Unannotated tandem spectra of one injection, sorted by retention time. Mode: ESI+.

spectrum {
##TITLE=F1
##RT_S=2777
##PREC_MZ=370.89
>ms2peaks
	194.973 (44)
	268.932 (8)
	294.919 (13)
	311.007 (31)
	314.112 (6)
	324.347 (14)
	328.951 (100)
	353.021 (26)
}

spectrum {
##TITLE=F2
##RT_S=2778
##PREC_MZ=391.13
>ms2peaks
	113.041 (6)
	148.954 (100)
	167.005 (26)
	260.716 (11)
	278.977 (38)
	371.948 (6)
}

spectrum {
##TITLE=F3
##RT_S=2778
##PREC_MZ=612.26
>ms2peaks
	221.078 (16)
	266.950 (11)
	268.022 (10)
	269.028 (8)
	281.015 (8)
	282.114 (6)
	283.068 (6)
	291.196 (15)
	308.814 (9)
	317.332 (9)
	330.793 (12)
	352.731 (16)
	355.073 (86)
	356.041 (100)
	357.052 (53)
	358.091 (10)
	374.672 (14)
	418.509 (6)
	540.852 (96)
	559.754 (9)
	582.020 (10)
	603.708 (8)
}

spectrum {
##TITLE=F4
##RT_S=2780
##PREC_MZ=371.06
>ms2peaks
	133.067 (100)
	177.103 (94)
	213.865 (5)
	221.222 (17)
	239.227 (5)
	265.105 (37)
	270.045 (6)
	283.135 (41)
	286.014 (9)
	307.197 (6)
	315.163 (15)
	327.060 (32)
	328.194 (5)
	329.015 (9)
	335.048 (28)
	342.338 (12)
	344.077 (4)
	352.187 (18)
	353.033 (57)
}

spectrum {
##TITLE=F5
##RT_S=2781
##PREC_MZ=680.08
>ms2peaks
	291.225 (7)
	317.724 (6)
	352.971 (11)
	374.933 (5)
	476.320 (5)
	485.258 (9)
	543.985 (5)
	565.293 (5)
	567.260 (6)
	607.012 (19)
	607.859 (7)
	621.378 (5)
	622.896 (10)
	626.480 (5)
	636.316 (5)
	652.295 (8)
	660.649 (12)
	661.507 (25)
	662.453 (19)
	663.381 (46)
	669.973 (100)
	670.960 (13)
}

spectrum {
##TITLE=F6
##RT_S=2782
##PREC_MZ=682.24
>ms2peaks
	546.910 (13)
	626.999 (6)
	629.015 (4)
	663.561 (18)
	664.384 (100)
}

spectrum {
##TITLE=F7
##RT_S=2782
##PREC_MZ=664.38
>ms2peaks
	551.233 (13)
	552.321 (38)
	607.338 (28)
	608.292 (100)
}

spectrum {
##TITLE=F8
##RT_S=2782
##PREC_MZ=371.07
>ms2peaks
	194.939 (41)
	268.986 (8)
	294.912 (14)
	310.900 (32)
	314.153 (5)
	328.959 (100)
	330.087 (7)
	352.970 (31)
}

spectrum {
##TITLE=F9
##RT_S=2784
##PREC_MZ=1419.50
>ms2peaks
	1203.081 (18)
	1258.032 (18)
	1289.652 (33)
	1290.889 (20)
	1311.161 (37)
	1316.746 (18)
	1323.731 (20)
	1337.008 (34)
	1339.697 (43)
	1351.208 (23)
	1361.373 (36)
	1372.134 (20)
	1379.671 (50)
	1382.410 (26)
	1383.355 (67)
	1385.362 (18)
	1389.528 (26)
	1391.727 (57)
	1395.614 (54)
	1396.558 (49)
	1399.797 (100)
	1401.699 (58)
}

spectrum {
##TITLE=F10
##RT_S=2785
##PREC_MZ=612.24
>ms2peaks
	221.097 (14)
	264.999 (5)
	266.988 (10)
	268.019 (8)
	268.998 (4)
	281.049 (9)
	282.106 (7)
	283.044 (5)
	291.342 (8)
	308.853 (6)
	317.347 (6)
	335.216 (4)
	355.018 (80)
	356.034 (100)
	357.048 (52)
	358.086 (8)
	371.985 (5)
	540.833 (85)
	559.968 (10)
	581.790 (10)
	594.999 (10)
	603.749 (7)
}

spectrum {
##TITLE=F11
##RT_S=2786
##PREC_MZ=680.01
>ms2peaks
	317.237 (7)
	353.122 (12)
	396.915 (8)
	442.475 (9)
	472.056 (12)
	476.160 (9)
	537.677 (6)
	542.889 (9)
	567.335 (10)
	590.582 (7)
	606.822 (19)
	607.535 (11)
	610.800 (7)
	623.102 (10)
	625.661 (9)
	648.213 (15)
	660.560 (21)
	661.470 (31)
	662.353 (10)
	663.284 (7)
	669.789 (100)
	670.434 (34)
}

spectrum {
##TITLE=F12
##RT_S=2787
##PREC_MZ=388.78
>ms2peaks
	252.943 (5)
	273.867 (4)
	296.314 (7)
	319.918 (18)
	320.950 (10)
	327.993 (6)
	329.216 (6)
	370.146 (12)
	371.232 (100)
}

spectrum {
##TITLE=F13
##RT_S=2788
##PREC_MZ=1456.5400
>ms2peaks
	1347.657 (38)
	1363.005 (21)
	1371.489 (24)
	1378.948 (24)
	1380.066 (43)
	1381.289 (32)
	1396.991 (26)
	1400.106 (66)
	1406.352 (37)
	1408.666 (20)
	1410.511 (72)
	1412.126 (100)
	1420.719 (22)
	1422.365 (62)
	1424.357 (24)
	1425.561 (47)
	1428.292 (45)
	1430.492 (70)
	1433.067 (56)
	1433.814 (22)
	1435.784 (54)
	1437.714 (25)
}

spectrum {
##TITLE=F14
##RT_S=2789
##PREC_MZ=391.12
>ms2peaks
	112.994 (7)
	148.927 (100)
	166.908 (29)
	279.032 (39)
	371.983 (7)
}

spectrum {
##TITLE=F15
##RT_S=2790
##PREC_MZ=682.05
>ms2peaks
	546.959 (11)
	626.964 (7)
	663.345 (58)
	664.343 (100)
}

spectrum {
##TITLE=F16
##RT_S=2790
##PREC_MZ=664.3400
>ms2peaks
	551.288 (30)
	552.218 (34)
	607.282 (81)
	608.303 (100)
}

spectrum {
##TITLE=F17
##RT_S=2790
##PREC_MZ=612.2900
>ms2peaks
	221.088 (11)
	267.028 (14)
	267.910 (9)
	268.902 (4)
	281.100 (8)
	282.124 (8)
	291.183 (7)
	335.147 (4)
	352.772 (9)
	354.997 (80)
	356.029 (100)
	357.082 (52)
	358.139 (7)
	372.081 (5)
	374.685 (10)
	396.883 (7)
	540.870 (54)
	559.947 (7)
	581.877 (7)
	595.075 (6)
	603.797 (5)
}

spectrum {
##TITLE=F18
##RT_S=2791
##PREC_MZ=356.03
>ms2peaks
	266.999 (100)
	267.984 (79)
	268.949 (33)
	284.875 (16)
	285.972 (11)
	286.881 (6)
}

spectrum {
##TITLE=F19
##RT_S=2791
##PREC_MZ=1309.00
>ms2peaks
	1211.643 (31)
	1229.981 (24)
	1236.396 (23)
	1239.523 (26)
	1247.224 (22)
	1249.370 (28)
	1255.110 (27)
	1255.780 (27)
	1262.042 (50)
	1262.981 (23)
	1269.177 (37)
	1273.388 (23)
	1274.532 (30)
	1279.720 (63)
	1281.840 (30)
	1285.872 (37)
	1288.918 (39)
	1289.727 (100)
	1290.535 (22)
	1291.546 (41)
	1294.155 (22)
	1296.029 (23)
}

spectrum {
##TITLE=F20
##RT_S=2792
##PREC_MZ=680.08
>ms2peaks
	221.039 (6)
	291.246 (8)
	295.308 (5)
	317.330 (6)
	330.753 (5)
	353.292 (4)
	374.799 (6)
	542.812 (6)
	544.091 (7)
	585.054 (5)
	607.062 (15)
	608.161 (5)
	620.418 (5)
	623.239 (7)
	625.793 (12)
	626.755 (6)
	647.853 (6)
	660.700 (15)
	661.571 (12)
	662.386 (13)
	669.996 (100)
	670.925 (5)
}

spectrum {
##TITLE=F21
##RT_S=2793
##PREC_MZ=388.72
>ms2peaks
	319.901 (13)
	320.932 (10)
	327.997 (4)
	371.130 (100)
}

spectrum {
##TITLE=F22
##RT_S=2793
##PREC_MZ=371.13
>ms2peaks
	128.832 (4)
	133.034 (70)
	155.125 (15)
	177.034 (100)
	179.168 (5)
	195.196 (23)
	220.937 (31)
	265.136 (52)
	275.114 (5)
	283.194 (27)
	286.912 (9)
	297.024 (5)
	315.217 (5)
	327.229 (40)
	329.211 (19)
	353.136 (44)
}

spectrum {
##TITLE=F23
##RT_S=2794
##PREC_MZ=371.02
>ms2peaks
	194.981 (38)
	268.951 (8)
	295.014 (13)
	310.958 (31)
	314.238 (5)
	328.982 (100)
	353.016 (25)
}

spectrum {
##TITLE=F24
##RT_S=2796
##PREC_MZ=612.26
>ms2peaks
	221.074 (10)
	266.947 (14)
	268.000 (9)
	269.028 (6)
	281.069 (9)
	282.079 (6)
	291.276 (6)
	317.333 (5)
	352.796 (5)
	355.078 (88)
	356.044 (100)
	357.042 (49)
	358.028 (6)
	371.161 (5)
	373.020 (4)
	397.219 (4)
	540.692 (29)
	541.389 (15)
	559.681 (4)
	581.999 (7)
	594.946 (6)
	603.781 (4)
}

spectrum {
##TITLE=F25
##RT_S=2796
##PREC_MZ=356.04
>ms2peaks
	267.001 (100)
	267.932 (62)
	269.020 (32)
	284.927 (12)
	285.902 (12)
	287.035 (6)
	340.039 (5)
}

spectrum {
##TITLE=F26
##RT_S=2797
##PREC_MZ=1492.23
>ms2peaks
	1334.406 (26)
	1383.875 (34)
	1388.587 (31)
	1407.362 (59)
	1420.714 (34)
	1427.675 (34)
	1430.181 (100)
	1435.439 (41)
	1439.243 (55)
	1444.229 (27)
	1448.228 (37)
	1450.475 (30)
	1452.046 (36)
	1455.438 (43)
	1456.542 (38)
	1459.268 (45)
	1460.326 (28)
	1464.487 (24)
	1466.358 (56)
	1469.553 (36)
	1471.067 (51)
	1472.248 (42)
}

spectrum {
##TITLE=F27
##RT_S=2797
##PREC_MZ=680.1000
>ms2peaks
	221.117 (7)
	291.159 (6)
	330.783 (5)
	353.049 (9)
	493.603 (4)
	546.229 (5)
	560.624 (4)
	607.013 (17)
	610.754 (5)
	617.510 (4)
	618.711 (4)
	623.319 (9)
	625.820 (5)
	652.270 (4)
	661.180 (24)
	662.045 (6)
	662.834 (8)
	663.509 (17)
	669.919 (100)
}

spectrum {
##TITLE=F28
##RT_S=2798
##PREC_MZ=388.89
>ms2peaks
	122.100 (4)
	274.999 (7)
	296.274 (6)
	319.940 (11)
	320.951 (11)
	328.195 (5)
	329.219 (4)
	371.209 (100)
	372.087 (5)
}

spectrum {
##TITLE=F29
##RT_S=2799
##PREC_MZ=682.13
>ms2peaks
	355.741 (5)
	546.890 (16)
	626.950 (8)
	663.370 (40)
	664.365 (100)
}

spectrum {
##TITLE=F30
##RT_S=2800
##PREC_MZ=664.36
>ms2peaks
	551.299 (20)
	552.326 (38)
	607.315 (49)
	608.378 (100)
}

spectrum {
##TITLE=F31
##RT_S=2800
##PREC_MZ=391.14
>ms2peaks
	113.095 (6)
	148.933 (100)
	166.927 (28)
	279.040 (39)
	371.989 (8)
}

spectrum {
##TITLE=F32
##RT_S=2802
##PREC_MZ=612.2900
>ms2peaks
	221.030 (7)
	222.144 (6)
	266.943 (11)
	267.966 (9)
	268.939 (5)
	281.059 (8)
	282.087 (7)
	283.112 (4)
	291.219 (5)
	330.760 (5)
	352.793 (4)
	355.052 (86)
	356.064 (100)
	357.010 (50)
	371.123 (5)
	371.964 (4)
	540.843 (32)
	581.804 (5)
}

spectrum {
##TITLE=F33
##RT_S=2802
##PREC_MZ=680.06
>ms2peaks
	291.252 (7)
	295.292 (5)
	308.859 (6)
	317.156 (7)
	353.103 (4)
	606.945 (12)
	608.104 (6)
	623.188 (4)
	632.677 (4)
	634.099 (4)
	661.201 (13)
	662.091 (8)
	669.951 (100)
}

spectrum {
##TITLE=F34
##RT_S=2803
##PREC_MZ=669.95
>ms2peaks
	284.171 (14)
	291.092 (100)
	322.306 (14)
	339.739 (18)
	344.275 (37)
	415.083 (22)
	432.100 (18)
	461.450 (20)
	469.422 (21)
	473.165 (15)
	490.236 (15)
	518.746 (18)
	562.892 (29)
	572.858 (15)
	598.858 (15)
	606.952 (53)
	607.614 (30)
	639.347 (64)
	647.886 (29)
	653.404 (15)
	661.006 (36)
	662.259 (66)
}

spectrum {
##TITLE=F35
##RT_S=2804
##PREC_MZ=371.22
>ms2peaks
	132.882 (27)
	177.083 (23)
	194.930 (19)
	221.094 (8)
	265.178 (5)
	283.263 (12)
	294.978 (5)
	310.935 (19)
	314.891 (4)
	327.065 (6)
	328.970 (100)
	352.295 (6)
	353.062 (22)
}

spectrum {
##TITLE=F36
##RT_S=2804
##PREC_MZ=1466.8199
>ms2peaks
	1239.098 (33)
	1360.773 (58)
	1369.039 (62)
	1378.551 (44)
	1383.438 (67)
	1388.255 (36)
	1390.889 (30)
	1399.867 (42)
	1402.089 (46)
	1408.080 (67)
	1417.072 (32)
	1423.309 (44)
	1424.766 (43)
	1428.641 (33)
	1431.833 (32)
	1433.016 (57)
	1436.297 (62)
	1436.940 (41)
	1437.924 (43)
	1440.087 (49)
	1442.866 (100)
	1445.893 (47)
}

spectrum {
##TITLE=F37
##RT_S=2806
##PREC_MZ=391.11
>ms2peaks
	112.984 (7)
	148.951 (100)
	166.912 (25)
	279.027 (37)
	371.993 (9)
}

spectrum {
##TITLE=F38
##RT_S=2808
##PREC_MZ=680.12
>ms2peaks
	220.981 (5)
	251.826 (5)
	273.854 (10)
	291.166 (9)
	295.717 (4)
	309.011 (6)
	330.791 (5)
	352.988 (11)
	396.427 (5)
	542.884 (4)
	607.064 (22)
	608.262 (7)
	623.096 (5)
	625.969 (6)
	632.759 (4)
	660.607 (6)
	661.418 (13)
	662.433 (7)
	663.373 (9)
	670.038 (100)
}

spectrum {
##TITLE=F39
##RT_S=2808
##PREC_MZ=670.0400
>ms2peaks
	221.051 (28)
	238.009 (10)
	283.224 (13)
	284.303 (20)
	291.100 (22)
	295.722 (12)
	317.343 (15)
	325.223 (11)
	330.791 (35)
	360.265 (10)
	397.134 (13)
	431.433 (10)
	458.471 (21)
	461.486 (10)
	469.027 (11)
	520.203 (33)
	547.388 (12)
	564.544 (12)
	599.946 (19)
	606.810 (100)
	607.944 (28)
	648.091 (58)
}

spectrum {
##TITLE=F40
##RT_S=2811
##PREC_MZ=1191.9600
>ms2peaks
	889.704 (44)
	998.899 (26)
	1048.124 (25)
	1075.228 (19)
	1077.255 (22)
	1086.548 (24)
	1101.408 (54)
	1111.536 (25)
	1119.804 (39)
	1137.103 (42)
	1138.899 (20)
	1146.445 (30)
	1152.077 (37)
	1155.232 (34)
	1157.104 (84)
	1158.581 (32)
	1167.282 (22)
	1168.771 (28)
	1172.435 (24)
	1173.560 (100)
	1174.603 (30)
	1178.596 (28)
}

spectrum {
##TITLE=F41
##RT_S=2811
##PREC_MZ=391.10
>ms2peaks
	112.980 (7)
	148.930 (100)
	166.939 (26)
	260.710 (11)
	278.973 (38)
	372.022 (9)
}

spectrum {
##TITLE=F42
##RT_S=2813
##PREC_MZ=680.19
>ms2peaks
	221.131 (5)
	291.347 (5)
	308.776 (5)
	317.086 (5)
	352.839 (6)
	396.984 (7)
	567.229 (5)
	606.739 (12)
	607.451 (14)
	608.398 (4)
	623.306 (7)
	626.125 (4)
	627.055 (5)
	647.693 (6)
	648.626 (8)
	660.646 (4)
	661.512 (7)
	662.671 (10)
	663.424 (25)
	669.995 (100)
}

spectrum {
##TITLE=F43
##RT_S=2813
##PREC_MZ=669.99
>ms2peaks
	255.208 (19)
	291.227 (50)
	292.317 (17)
	311.677 (18)
	334.936 (37)
	352.914 (34)
	457.962 (30)
	476.372 (24)
	477.575 (18)
	485.329 (17)
	510.888 (36)
	515.183 (15)
	535.894 (31)
	555.043 (23)
	584.708 (43)
	607.398 (100)
	608.194 (23)
	616.621 (21)
	625.836 (28)
	628.214 (40)
	647.847 (30)
	652.360 (28)
}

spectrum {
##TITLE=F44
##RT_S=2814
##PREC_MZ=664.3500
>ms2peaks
	551.209 (23)
	552.237 (37)
	607.327 (60)
	608.281 (100)
}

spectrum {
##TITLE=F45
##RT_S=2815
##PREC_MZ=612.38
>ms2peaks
	221.195 (8)
	267.012 (14)
	268.081 (7)
	269.086 (6)
	281.069 (8)
	282.058 (6)
	355.058 (82)
	356.038 (100)
	357.040 (52)
	370.966 (5)
	371.973 (5)
	540.803 (14)
	593.840 (4)
}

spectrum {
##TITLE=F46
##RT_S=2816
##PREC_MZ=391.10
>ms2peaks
	112.909 (7)
	148.950 (100)
	166.962 (28)
	279.016 (43)
	371.965 (12)
}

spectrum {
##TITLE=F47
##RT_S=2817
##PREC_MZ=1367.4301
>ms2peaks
	1166.074 (29)
	1217.594 (23)
	1218.301 (24)
	1232.567 (43)
	1271.638 (31)
	1280.562 (52)
	1282.802 (37)
	1288.705 (34)
	1299.979 (34)
	1306.875 (21)
	1307.857 (29)
	1314.176 (30)
	1316.858 (39)
	1319.508 (100)
	1320.296 (20)
	1322.030 (32)
	1335.469 (43)
	1338.740 (64)
	1339.606 (36)
	1340.611 (31)
	1348.370 (39)
	1351.286 (40)
}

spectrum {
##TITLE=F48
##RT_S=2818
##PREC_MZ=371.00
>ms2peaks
	195.025 (42)
	268.865 (8)
	294.969 (11)
	310.956 (31)
	328.969 (100)
	329.981 (5)
	352.924 (29)
}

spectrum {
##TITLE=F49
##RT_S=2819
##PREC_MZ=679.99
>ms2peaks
	220.999 (8)
	291.294 (8)
	295.349 (4)
	309.213 (4)
	317.377 (5)
	330.799 (7)
	335.069 (5)
	352.856 (11)
	361.443 (5)
	374.851 (6)
	591.370 (6)
	606.957 (23)
	619.291 (4)
	623.216 (8)
	625.978 (13)
	632.859 (5)
	634.294 (6)
	648.589 (5)
	660.545 (6)
	661.251 (14)
	662.228 (12)
	669.965 (100)
}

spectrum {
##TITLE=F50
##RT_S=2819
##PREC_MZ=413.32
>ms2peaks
	170.993 (8)
	189.025 (10)
	216.994 (16)
	217.968 (11)
	301.108 (100)
	302.177 (9)
	395.151 (5)
}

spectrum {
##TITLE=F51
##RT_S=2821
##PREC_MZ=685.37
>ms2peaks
	267.064 (5)
	340.982 (44)
	341.948 (12)
	343.029 (7)
	355.058 (20)
	356.135 (7)
	429.043 (100)
	430.062 (33)
	431.104 (14)
	630.978 (7)
}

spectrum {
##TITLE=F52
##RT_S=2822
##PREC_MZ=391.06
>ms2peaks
	112.980 (7)
	148.950 (100)
	166.873 (27)
	260.734 (11)
	279.042 (38)
	371.966 (10)
}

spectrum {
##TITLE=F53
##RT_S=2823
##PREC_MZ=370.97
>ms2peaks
	195.009 (37)
	235.042 (5)
	268.903 (9)
	294.999 (11)
	310.969 (28)
	324.304 (4)
	328.937 (100)
	353.036 (26)
}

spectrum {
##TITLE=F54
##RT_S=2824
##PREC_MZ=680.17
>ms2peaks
	374.836 (4)
	606.677 (4)
	607.407 (8)
	626.919 (10)
	647.946 (5)
	661.423 (10)
	663.294 (100)
	669.801 (45)
	670.455 (14)
}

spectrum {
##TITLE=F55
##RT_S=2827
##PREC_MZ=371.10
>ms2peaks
	133.013 (100)
	175.128 (6)
	177.103 (83)
	221.155 (22)
	239.118 (11)
	242.298 (7)
	245.963 (5)
	264.981 (52)
	266.925 (17)
	283.108 (58)
	284.206 (6)
	295.063 (13)
	310.910 (5)
	311.846 (16)
	314.985 (7)
	327.232 (36)
	328.980 (4)
	352.915 (37)
	354.385 (8)
}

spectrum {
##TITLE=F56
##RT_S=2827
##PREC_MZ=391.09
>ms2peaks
	113.023 (6)
	148.956 (100)
	166.910 (26)
	278.957 (40)
	371.957 (9)
}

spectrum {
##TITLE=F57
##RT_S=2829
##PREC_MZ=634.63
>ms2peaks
	198.993 (6)
	221.056 (11)
	265.081 (6)
	291.262 (18)
	317.311 (16)
	330.723 (20)
	335.092 (9)
	396.696 (20)
	405.742 (9)
	413.276 (9)
	441.231 (8)
	458.183 (6)
	520.435 (7)
	562.883 (100)
	563.952 (12)
	581.660 (14)
	582.343 (10)
	603.642 (9)
	604.417 (6)
	608.329 (8)
	617.376 (12)
	625.695 (20)
}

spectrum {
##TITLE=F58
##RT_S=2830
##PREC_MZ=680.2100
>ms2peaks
	626.950 (13)
	663.302 (100)
	669.753 (16)
}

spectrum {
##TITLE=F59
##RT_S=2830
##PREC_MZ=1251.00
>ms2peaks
	969.423 (8)
	1043.926 (7)
	1132.644 (9)
	1134.453 (9)
	1188.671 (14)
	1189.696 (6)
	1191.034 (11)
	1196.225 (9)
	1202.640 (10)
	1203.559 (9)
	1206.326 (16)
	1207.071 (9)
	1208.306 (14)
	1214.659 (9)
	1215.852 (14)
	1222.134 (13)
	1225.508 (9)
	1226.761 (7)
	1230.480 (10)
	1231.849 (35)
	1233.407 (100)
	1234.406 (47)
}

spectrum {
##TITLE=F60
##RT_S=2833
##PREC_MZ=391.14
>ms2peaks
	113.008 (6)
	148.938 (100)
	166.979 (27)
	260.766 (10)
	279.058 (40)
	371.967 (11)
}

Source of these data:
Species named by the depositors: Uncultured marine microbial community
Mass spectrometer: LTQ
Study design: Intact polar lipids were extracted from marine particulate organic matter collected in the water column of a Pacific Ocean trench region. Runs are labelled by sampling depth and ionization mode.
Material: marine particulate organic matter
Setting: water column depth 140 m
Method: positive ionization, LTQ
Extract: intact polar lipids
Dataset: Intact Polar Lipids from Marine Particulate Org Surface
